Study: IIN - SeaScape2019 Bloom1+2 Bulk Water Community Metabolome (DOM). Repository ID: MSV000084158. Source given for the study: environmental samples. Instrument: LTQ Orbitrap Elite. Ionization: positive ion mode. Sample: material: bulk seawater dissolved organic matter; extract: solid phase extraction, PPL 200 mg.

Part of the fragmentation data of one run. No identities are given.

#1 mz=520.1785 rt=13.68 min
520.1851, 100
385.0904, 59
193.0490, 49
293.1010, 47
149.0228, 35
341.0646, 24
404.1751, 24
403.1008, 18
207.0648, 11
306.1031, 9
208.0676, 8
305.0973, 7
296.1185, 7
403.1725, 7
295.1197, 6
404.1028, 4
150.0269, 4
255.0856, 4
247.0976, 4
152.1072, 4
309.1475, 2
443.7434, 2
401.7657, 2
190.0587, 2
67.9001, 2
244.0906, 2
476.8402, 2
386.0945, 2

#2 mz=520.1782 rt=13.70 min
520.1856, 100
385.0905, 99
293.1013, 91
193.0491, 79
149.0229, 75
341.0645, 37
403.1012, 32
296.1208, 27
207.0647, 26
404.1736, 24
208.0678, 17
295.1168, 14
306.1013, 10
255.0844, 9
404.1018, 7
150.0260, 7
256.0877, 7
194.0519, 6
305.0961, 6
403.1724, 5
203.0693, 5
337.1294, 3
515.6119, 3
398.9955, 3
189.0549, 3
117.0542, 3

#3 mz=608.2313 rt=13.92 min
608.2369, 100
492.1537, 36
295.1157, 11
491.1496, 10
296.1198, 9
376.1443, 9
404.1747, 7
193.0475, 6
375.1403, 5
293.1008, 5
255.0842, 4
281.1016, 4
305.0996, 3
429.1166, 3
403.1700, 3
194.0519, 3
149.0233, 3
256.0865, 3
385.0945, 2
473.1411, 2
227.0518, 2
189.0539, 2
353.1519, 2
330.0107, 2
199.1630, 2
190.0574, 2
304.1192, 2
274.0243, 2

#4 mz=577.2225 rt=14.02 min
577.2274, 100
461.1405, 26
227.0520, 11
505.3335, 9
351.1793, 7
323.1481, 4
255.0837, 3
363.1405, 3
193.0492, 2
281.1010, 2
149.0233, 2
491.1059, 2
257.0773, 2
217.0848, 2
429.1167, 2
393.1130, 1
207.0646, 1
279.1224, 1
385.0901, 1
462.1418, 1
473.1399, 1
489.1681, 1
375.1405, 1

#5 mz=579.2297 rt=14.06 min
579.2310, 100
463.1468, 16
227.0522, 12
507.3394, 6
228.0545, 5
462.1406, 5
229.0550, 4
353.1870, 3
193.0503, 3
352.1858, 2
351.1788, 2
129.0523, 2
207.0666, 2
494.4791, 2
127.0139, 1
568.5099, 1
149.0224, 1
535.9344, 1
154.0955, 1
216.2513, 1
255.1250, 1
283.2494, 1
261.1096, 1
108.9703, 1
257.0802, 1
130.8459, 1
148.1252, 1
223.8824, 1

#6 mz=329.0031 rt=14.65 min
98.9836, 100
174.9915, 18
116.9942, 13
176.9884, 9
268.2624, 8
140.0101, 3

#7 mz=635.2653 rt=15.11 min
635.2658, 100
149.0227, 90
255.0833, 77
295.1163, 70
443.1316, 66
193.0488, 56
385.0904, 49
189.0538, 48
323.1478, 47
207.0643, 40
341.0640, 39
519.1816, 37
309.1317, 32
403.1713, 27
265.1067, 20
313.1248, 19
563.3737, 18
421.1824, 15
247.0956, 15
233.0797, 14
403.0990, 13
501.1710, 13
353.1560, 12
171.0435, 12
251.0916, 11
59.0493, 6
399.1098, 5
407.1346, 5

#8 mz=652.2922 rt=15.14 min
652.2993, 100
221.0967, 22
193.0510, 16
184.0729, 13
445.9666, 9
282.2086, 8
103.9137, 8
250.1830, 7
143.9010, 7
566.2284, 7
241.8502, 7
473.1371, 7
160.0266, 7
85.9873, 6
150.1155, 6
75.0735, 6

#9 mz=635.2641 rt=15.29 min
635.2664, 100
255.0832, 97
295.1165, 60
519.1826, 58
323.1476, 43
403.1712, 37
149.0228, 34
353.1556, 27
193.0488, 22
563.3752, 21
207.0644, 20
189.0540, 20
421.1824, 20
443.1317, 14
520.1855, 14
247.0952, 11
385.0904, 10
403.0990, 9
305.0986, 8
341.0647, 8
256.0863, 7
157.0830, 6
404.1748, 6
233.0801, 5
265.1060, 5
355.0809, 4
564.3764, 4
501.1749, 4

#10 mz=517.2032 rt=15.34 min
517.2010, 100
293.1371, 92
207.0643, 82
149.0227, 56
253.1059, 24
189.0537, 10
355.0797, 8
459.1624, 7
319.1414, 7
321.1682, 6
431.1282, 5
373.0888, 5
217.0855, 4
441.1469, 4
401.1201, 4
235.0956, 3
499.1922, 3

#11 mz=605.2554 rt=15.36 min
605.2526, 100
295.1160, 90
293.1372, 90
149.0229, 54
193.0487, 38
207.0643, 32
489.1693, 21
255.0842, 20
189.0544, 19
253.1064, 19
351.1810, 17
323.1446, 10
208.0683, 10
235.0957, 10
217.0837, 10
210.1026, 8
385.0898, 7
341.0646, 7
443.1305, 7
275.1269, 7
359.0716, 7
428.1404, 6
80.0370, 5
403.0991, 5
399.1027, 4
492.8052, 4
148.1879, 4
145.0802, 4

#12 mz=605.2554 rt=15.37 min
295.1163, 100
605.2526, 92
293.1374, 92
149.0228, 38
193.0490, 32
207.0645, 31
489.1738, 22
253.1072, 19
189.0544, 17
255.0857, 15
385.0909, 13
351.1807, 12
217.0858, 12
499.1975, 12
391.1705, 12
275.1270, 10
443.2404, 9
233.0786, 7
185.0804, 6
397.8014, 6
450.3735, 6
380.1757, 6
580.0413, 5
512.7788, 5
65.9675, 5
376.4433, 5
164.1396, 5
278.9325, 5

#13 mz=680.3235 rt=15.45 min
295.1167, 100
443.1320, 65
149.0228, 60
207.0645, 59
323.1468, 54
385.0900, 37
193.0496, 33
427.1323, 24
355.0807, 20
471.1613, 17
501.1743, 17
189.0545, 16
341.0663, 14
157.0502, 12
247.0966, 11
323.1133, 7
561.9202, 7
309.0951, 7
279.1244, 7
171.0439, 7
591.6427, 7
673.3983, 7
231.1698, 6
499.0667, 6
319.1433, 6
123.9353, 6
240.7845, 6
261.9375, 6

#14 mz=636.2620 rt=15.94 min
636.2689, 100
295.1164, 85
293.1373, 77
520.1855, 40
149.0229, 30
193.0487, 27
207.0653, 23
404.1757, 21
307.1170, 19
385.0887, 18
443.1333, 17
255.0847, 16
403.1712, 14
519.1806, 14
255.0485, 13
305.0980, 11
189.0535, 11
353.1549, 9
354.1594, 8
441.1523, 8
471.1642, 7
253.1051, 7
355.0795, 7
256.0500, 7
529.2042, 6
242.0481, 6
157.0487, 6
306.1023, 6

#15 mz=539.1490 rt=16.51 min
539.1430, 100
281.0986, 23
367.1353, 19
407.0270, 15
453.1703, 11
341.0532, 8
259.0122, 7
389.0170, 6
409.1160, 6
257.0771, 6
195.0620, 5
475.0897, 3
327.0732, 3
423.1034, 3
439.0673, 3
235.0949, 2
373.1226, 2
149.0219, 2
457.0764, 2
430.0415, 2
171.0042, 2
241.0011, 1
359.0610, 1
391.1060, 1
69.0695, 1
425.0346, 1
351.1444, 1
521.2300, 1

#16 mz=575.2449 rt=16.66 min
575.2380, 100
149.0228, 28
225.0724, 22
401.1214, 14
383.1118, 14
373.1603, 13
323.1436, 12
279.1225, 9
391.1322, 8
459.1605, 8
489.1356, 7
217.0852, 7
235.0958, 6
293.1015, 6
351.1420, 6
69.0696, 5
207.0280, 4
193.0491, 4
321.1697, 4
253.1067, 4
189.0552, 3
499.1612, 3
385.0904, 3
441.1553, 3
341.0631, 3
373.1224, 2
207.0637, 2
202.0826, 2

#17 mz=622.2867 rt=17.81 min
524.3111, 100
622.2873, 33
506.3005, 22
604.2784, 9
488.2901, 6
432.2639, 6
156.1013, 4
586.2639, 4
530.2406, 3

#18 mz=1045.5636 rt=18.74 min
1013.5383, 100
995.5215, 14
1045.5616, 14
977.5281, 6
597.6465, 5
630.7342, 4
563.4807, 4
771.4211, 4
875.9116, 4
226.1472, 4
668.4633, 4
929.4155, 4
912.3300, 4
301.1188, 4
627.6846, 4
276.2115, 4
525.9159, 4
499.1524, 4

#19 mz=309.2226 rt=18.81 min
253.1251, 100
309.2238, 34
179.0522, 16

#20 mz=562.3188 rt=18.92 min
335.1113, 100
237.0749, 84
207.0644, 48
303.0851, 21
85.1006, 20
293.1009, 19
320.1117, 19
193.0489, 18
325.1270, 13
321.1685, 10
177.0540, 8
219.0646, 7
321.0960, 6
352.1378, 6
99.0436, 5
309.0959, 5
278.1017, 4
305.1005, 4
449.2146, 4
103.0749, 3
279.0858, 3
281.1010, 3

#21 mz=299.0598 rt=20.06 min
204.8232, 100
98.0758, 73
117.0544, 71
243.8100, 68
285.0269, 68
241.0513, 67
50.9568, 66
207.2322, 66
176.8141, 65
124.8286, 65
117.1118, 62
127.1385, 62

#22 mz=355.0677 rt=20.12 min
91.0568, 100
355.0713, 68
285.0085, 66
303.0192, 47
268.9772, 32
286.9875, 28
114.0728, 16
109.0675, 7
304.9995, 6
73.0466, 5
323.1993, 5
295.1679, 4
117.0543, 4
339.0386, 4
337.2146, 4
149.0229, 3
95.0851, 3
295.2061, 3

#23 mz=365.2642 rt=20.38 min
365.2653, 100
305.2440, 8
123.0802, 6
109.1008, 5
305.1890, 4
323.2003, 4
95.0852, 4
133.1010, 4
135.1168, 4
81.0696, 4
119.0849, 4
123.1163, 4
347.2354, 4
155.0101, 4
117.0541, 3
137.1315, 3
97.1006, 3
209.1318, 3
163.1103, 3
222.1198, 3
161.1322, 2
197.1322, 2
201.0893, 2
261.1631, 2
105.0692, 2
309.1847, 2
211.1085, 2
111.1160, 2

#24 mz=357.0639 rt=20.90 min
91.0568, 100
357.0671, 97
287.0065, 56
305.0168, 42
270.9745, 29
288.9850, 22
285.0084, 18
93.0536, 18
114.0726, 15
303.0193, 13
286.0089, 9
304.0185, 7
268.9763, 7
92.0556, 7
73.0463, 6
297.0938, 6
109.0674, 6
306.9944, 5
269.9790, 5
92.0613, 5
341.0359, 4
287.9883, 3
93.0362, 3

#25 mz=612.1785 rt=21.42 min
357.0665, 100
355.0685, 58
239.0941, 51
91.0569, 44
356.0693, 40
299.0607, 37
301.0583, 33
167.0548, 32
241.0911, 24
375.0771, 23
420.9915, 21
240.0948, 19
285.0081, 18
300.0615, 15
303.0187, 13
373.0790, 13
287.0101, 12
305.0180, 11
417.0340, 10
268.9768, 10
374.0801, 8
114.0729, 8
286.0088, 8
169.0514, 7
221.0830, 7
270.9749, 7
304.0196, 7
346.9735, 7

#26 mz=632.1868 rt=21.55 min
574.2332, 100
227.0516, 94
487.8705, 18
476.7243, 16
331.6866, 15
87.8622, 14
124.1523, 13

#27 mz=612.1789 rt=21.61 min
357.0669, 100
355.0689, 61
239.0943, 55
91.0569, 48
299.0608, 36
301.0585, 34
356.0696, 33
167.0549, 33
241.0916, 23
375.0771, 21
420.9922, 21
300.0612, 20
285.0084, 18
240.0950, 18
303.0190, 14
287.0098, 13
373.0783, 13
286.0091, 9
417.0339, 9
305.0194, 9
346.9721, 8
374.0799, 8
268.9768, 8
149.0446, 8
419.9943, 7
221.0832, 7
169.0515, 7
288.9854, 7

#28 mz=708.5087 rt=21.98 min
495.2639, 100
551.3260, 85
607.3883, 24
262.2517, 14
439.2014, 10
498.4668, 3

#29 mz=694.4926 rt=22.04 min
495.2640, 100
551.3263, 94
607.3887, 34
439.2016, 9
663.4512, 4

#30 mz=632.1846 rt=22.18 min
357.0665, 100
355.0688, 63
223.0625, 58
301.0582, 50
299.0603, 49
91.0568, 42
225.0602, 41
356.0702, 37
300.0612, 30
375.0767, 25
285.0101, 24
224.0632, 23
225.0413, 21
287.0070, 20
361.0247, 18
303.0183, 15
268.9767, 11
305.0174, 11
286.0086, 10
227.0406, 8
401.4862, 6
288.9860, 6
208.8852, 6
360.0266, 6
167.0539, 6
221.1353, 6
269.9787, 6
348.9358, 6
